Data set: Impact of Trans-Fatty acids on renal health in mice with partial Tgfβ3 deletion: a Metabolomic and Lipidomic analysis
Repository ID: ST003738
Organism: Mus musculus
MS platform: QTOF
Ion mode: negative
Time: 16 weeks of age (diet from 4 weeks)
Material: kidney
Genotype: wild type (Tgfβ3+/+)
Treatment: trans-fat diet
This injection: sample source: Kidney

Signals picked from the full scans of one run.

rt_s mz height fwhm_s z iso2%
1862 458.863 1.0e3 45 - -
1862 297.827 1.0e3 24 - -
1864 188.947 2.2e3 40 - -
1864 666.062 1.6e3 343 - -
1864 201.893 1.1e3 68 - -
1864 608.037 1.0e3 67 - -
1864 592.046 9.8e2 91 - -
1864 61.989 9.7e2 18 - -
1864 94.995 9.4e2 22 - -
1865 257.918 1.0e3 5 - -
1865 530.866 1.0e3 68 - -
1865 478.823 9.4e2 16 - -
1866 800.117 9.6e2 126 - -
1867 521.775 1.8e3 670 - -
1867 276.897 1.2e3 11 - -
1867 267.934 1.2e3 62 - -
1868 118.898 1.0e3 17 - -
1868 412.893 1.0e3 69 - -
1868 1036.157 9.4e2 8 - -
1869 118.944 1.8e3 404 - -
1869 116.986 1.6e3 48 - -
1869 310.859 1.3e3 645 - -
1869 390.876 1.1e3 23 - -
1869 363.926 1.0e3 16 - -
1870 157.931 1.2e3 13 - -
1870 589.763 1.0e3 53 - -
1871 236.928 1.3e3 45 - -
1871 831.948 9.7e2 18 - -
1872 178.977 1.7e3 12 - -
1872 342.850 1.3e3 49 - -
1872 1049.934 1.3e3 406 - -
1872 953.106 1.0e3 99 - -
1873 804.069 1.6e3 301 - -
1873 416.848 1.1e3 75 - -
1874 219.873 1.0e3 6 - -
1875 188.933 3.0e3 373 - -
1875 233.941 1.2e3 11 - -
1875 466.828 1.2e3 75 - -
1875 616.784 1.0e3 10 - -
1876 344.861 1.2e3 13 - -
